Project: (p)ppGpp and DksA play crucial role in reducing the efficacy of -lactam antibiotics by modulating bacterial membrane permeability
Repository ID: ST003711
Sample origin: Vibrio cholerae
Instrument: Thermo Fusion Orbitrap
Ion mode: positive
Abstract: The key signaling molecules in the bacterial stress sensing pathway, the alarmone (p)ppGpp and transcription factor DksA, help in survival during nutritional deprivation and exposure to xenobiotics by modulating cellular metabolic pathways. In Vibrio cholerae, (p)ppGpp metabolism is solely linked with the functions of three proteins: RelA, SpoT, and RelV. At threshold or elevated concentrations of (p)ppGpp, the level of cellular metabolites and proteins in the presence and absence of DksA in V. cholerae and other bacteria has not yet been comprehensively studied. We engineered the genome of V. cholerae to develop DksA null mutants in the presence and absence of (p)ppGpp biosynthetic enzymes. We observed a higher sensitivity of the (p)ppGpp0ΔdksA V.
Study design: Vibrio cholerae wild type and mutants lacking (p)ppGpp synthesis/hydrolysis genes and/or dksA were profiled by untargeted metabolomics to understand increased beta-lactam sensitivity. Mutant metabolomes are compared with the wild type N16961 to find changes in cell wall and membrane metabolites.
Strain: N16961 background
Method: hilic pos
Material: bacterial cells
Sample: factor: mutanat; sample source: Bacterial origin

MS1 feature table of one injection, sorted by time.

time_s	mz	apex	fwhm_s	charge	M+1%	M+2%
68	732.5470	4.2e4	11	-	-	-
68	534.3062	3.9e4	9	-	-	-
68	263.1278	3.5e4	7	-	-	-
68	105.0699	2.4e4	7	-	-	-
68	110.6286	2.0e4	7	-	-	-
70	579.4267	7.9e4	5	-	-	-
70	601.4393	7.7e4	7	2	58	-
70	637.9699	7.5e4	5	-	-	-
70	615.4552	7.4e4	5	-	-	-
70	443.2774	5.6e4	9	-	-	-
70	730.2300	4.7e4	7	-	-	-
70	431.2072	4.6e4	9	-	-	-
70	526.4097	4.3e4	11	-	-	-
70	471.3074	4.1e4	7	-	-	-
70	256.2634	2.2e4	12	-	-	-
72	645.4655	7.5e4	7	-	-	-
72	667.4789	7.5e4	7	-	-	-
72	726.0227	7.1e4	7	-	-	-
72	528.3296	5.9e4	7	-	-	-
72	712.0067	5.6e4	7	-	-	-
72	733.5181	5.3e4	7	2	93	-
72	770.0483	5.0e4	7	-	-	-
72	533.7179	4.6e4	7	3	102	-
72	689.9934	4.4e4	7	-	-	-
72	791.5602	4.3e4	7	2	89	-
72	459.2494	3.6e4	12	-	-	-
72	297.1334	3.4e4	9	-	-	-
72	519.0429	2.9e4	7	3	107	-
73	447.2013	7.9e4	7	-	-	-
73	447.2508	7.6e4	7	-	-	-
73	139.9147	6.6e4	7	-	-	-
73	469.1626	6.2e4	7	-	-	-
73	483.3065	6.1e4	7	-	-	-
73	500.2983	5.8e4	7	-	-	-
73	548.3935	5.8e4	7	3	79	-
73	429.1911	5.2e4	9	-	-	-
73	755.5314	5.2e4	7	2	74	-
73	563.4035	5.0e4	7	-	-	-
73	578.0785	4.7e4	7	-	-	-
73	583.4101	3.9e4	7	-	-	-
73	813.5730	3.7e4	7	2	85	-
73	524.7087	3.4e4	7	-	-	-
73	835.5860	2.7e4	7	-	-	-
73	285.2424	2.6e4	14	-	-	-
75	553.7252	4.9e4	7	-	-	-
75	568.4003	4.6e4	7	-	-	-
75	636.7805	4.5e4	7	-	-	-
75	597.7512	4.2e4	7	-	-	-
75	464.2283	3.8e4	7	-	-	-
75	621.7704	3.6e4	7	3	100	-
75	244.1907	2.7e4	9	-	-	-
75	469.3275	2.6e4	7	-	-	-
75	123.0805	2.4e4	7	-	-	-
77	748.5125	6.8e4	9	1	47	-
77	774.5280	5.8e4	7	1	44	-
77	231.0993	2.3e4	34	-	-	-
77	113.1074	1.2e4	9	-	-	-
79	181.0275	3.5e4	9	-	-	-
79	712.4890	2.9e4	7	-	-	-
79	575.5032	1.8e4	7	-	-	-
80	732.5177	7.5e4	5	-	-	-
80	606.3764	6.4e4	5	-	-	-
80	636.4603	4.7e4	7	-	-	-
80	300.2897	4.6e4	7	-	-	-
80	746.4970	4.1e4	9	1	57	-
80	608.3907	3.5e4	7	1	49	-
80	318.1913	2.3e4	14	-	-	-
80	388.3423	1.7e4	7	-	-	-
82	476.3066	7.5e4	5	-	-	-
82	372.3472	7.4e4	11	-	-	-
82	354.3366	7.4e4	5	-	-	-
82	272.2585	7.3e4	9	-	-	-
82	581.2395	7.2e4	5	-	-	-
82	388.2541	7.2e4	7	-	-	-
82	334.2952	7.0e4	7	-	-	-
82	462.2976	6.8e4	5	-	-	-
82	393.2400	6.2e4	9	1	26	-
82	583.2556	6.2e4	5	-	-	-
82	432.2801	6.1e4	7	-	-	-
82	424.2458	6.1e4	5	-	-	-
82	344.2278	5.9e4	9	-	-	-
82	413.3371	5.9e4	5	-	-	-
82	279.1706	5.6e4	5	-	-	-
82	242.2842	5.2e4	7	-	-	-
82	434.2665	5.1e4	5	-	-	-
82	390.3579	5.0e4	7	-	-	-
82	842.4943	4.7e4	7	1	54	-
82	468.3083	4.7e4	5	-	-	-
82	428.2771	4.0e4	9	-	-	-
82	344.2543	3.8e4	7	-	-	-
82	315.1341	3.5e4	7	-	-	-
82	332.2795	3.4e4	11	-	-	-
82	275.4849	3.4e4	7	-	-	-
82	260.2585	3.3e4	5	-	-	-
82	564.3586	3.2e4	5	-	-	-
82	680.4854	2.7e4	11	-	-	-
82	409.2350	2.2e4	5	-	-	-
82	437.2664	2.2e4	5	-	-	-
82	650.3963	1.8e4	7	-	-	-
82	496.3037	1.8e4	11	-	-	-
82	720.4814	1.8e4	7	-	-	-
84	502.2904	7.9e4	7	1	27	-
84	556.2202	7.9e4	9	-	-	-
84	528.1888	6.6e4	9	-	-	-
84	464.2173	5.4e4	7	-	-	-
84	474.2593	5.4e4	7	-	-	-
84	300.2018	4.6e4	14	-	-	-
84	239.1489	4.2e4	14	-	-	-
84	387.3218	3.3e4	5	-	-	-
84	520.3323	3.1e4	7	-	-	-
84	273.0702	3.0e4	7	-	-	-
84	321.1311	2.7e4	12	-	-	-
84	316.1757	2.7e4	14	-	-	-
84	365.1572	2.5e4	7	-	-	-
84	372.2744	2.0e4	7	-	-	-
84	628.3833	1.9e4	7	-	-	-
84	226.1801	1.1e4	11	-	-	-
84	337.3142	7.2e3	34	-	-	-
86	247.0747	4.8e4	11	-	-	-
86	234.9172	3.8e4	23	-	-	-
86	277.1047	3.3e4	12	-	-	-
86	540.2466	2.7e4	7	-	-	-
87	181.0285	7.8e4	21	-	-	-
87	140.0020	6.9e4	23	-	-	-
87	378.2154	6.0e4	12	-	-	-
87	398.3126	4.5e4	11	1	17	-
87	491.2994	4.5e4	11	1	28	-
87	262.2376	3.2e4	11	-	-	-
87	604.3835	2.6e4	7	-	-	-
87	146.0812	2.5e4	12	-	-	-
87	165.0509	2.2e4	19	-	-	-
87	511.3968	2.1e4	11	-	-	-
87	174.1601	2.0e4	12	-	-	-
87	158.0125	1.9e4	19	-	-	-
87	470.3702	1.7e4	12	-	-	-
87	256.1755	1.5e4	16	-	-	-
87	215.2230	1.3e4	14	-	-	-
87	624.4809	1.1e4	9	-	-	-
87	200.0230	1.1e4	12	-	-	-
87	362.2414	8.8e3	7	-	-	-
87	475.3257	8.7e3	18	-	-	-
87	385.3174	8.6e3	14	-	-	-
87	280.1404	8.3e3	11	-	-	-
87	721.5063	7.8e3	16	-	-	-
89	265.1313	7.3e4	12	-	-	-
89	195.1227	4.3e4	14	-	-	-
89	233.0786	3.8e4	14	-	-	-
89	313.2139	3.1e4	19	-	-	-
89	316.2231	2.7e4	14	-	-	-
89	330.2388	1.7e4	14	-	-	-
89	679.5118	1.7e4	11	-	-	-
89	138.0914	1.6e4	12	-	-	-
89	271.1307	1.5e4	19	-	-	-
89	94.9297	9.7e3	12	-	-	-
89	395.2927	9.3e3	27	-	-	-
89	583.4542	7.9e3	9	-	-	-
89	299.0947	7.8e3	18	-	-	-
89	199.1693	6.7e3	30	-	-	-
89	100.1122	6.3e3	34	-	-	-
89	354.1791	5.8e3	7	-	-	-
89	401.2761	5.7e3	11	-	-	-
91	394.6492	3.2e4	18	-	-	-
91	136.0619	2.7e4	23	-	-	-
91	138.9383	2.7e4	32	-	-	-
91	264.7554	2.5e4	18	-	-	-
91	164.9351	2.1e4	14	-	-	-
91	472.5765	1.6e4	14	-	-	-
91	449.3488	1.3e4	19	-	-	-
91	414.6179	1.3e4	14	-	-	-
91	421.3172	1.2e4	18	-	-	-
91	134.0812	1.1e4	14	-	-	-
91	482.5586	1.1e4	12	-	-	-
91	265.1547	1.1e4	16	-	-	-
91	398.6439	1.0e4	16	-	-	-
91	437.6423	9.9e3	12	-	-	-
91	739.5312	8.9e3	21	-	-	-
91	196.9524	8.5e3	14	-	-	-
91	620.4414	8.5e3	12	-	-	-
91	176.8754	8.2e3	12	-	-	-
91	324.7113	8.1e3	18	-	-	-
91	304.7428	8.0e3	14	-	-	-
91	634.4183	7.7e3	12	-	-	-
91	184.1445	7.7e3	18	-	-	-
91	376.6781	7.2e3	14	-	-	-
91	402.2122	7.1e3	16	-	-	-
91	456.6027	6.6e3	11	-	-	-
91	419.6712	6.4e3	11	-	-	-
91	398.2416	6.2e3	14	-	-	-
91	602.4706	6.1e3	11	-	-	-
91	846.4422	6.1e3	12	-	-	-
91	266.7531	5.8e3	12	-	-	-
91	168.1231	5.7e3	12	-	-	-
91	540.5173	5.7e3	11	-	-	-
91	792.5958	5.6e3	7	-	-	-
91	202.1074	5.6e3	12	-	-	-
93	336.6907	5.6e4	18	-	-	-
93	338.6880	3.9e4	18	-	-	-
93	412.6206	3.0e4	16	-	-	-
93	410.6233	2.8e4	16	-	-	-
93	246.7840	2.5e4	18	-	-	-
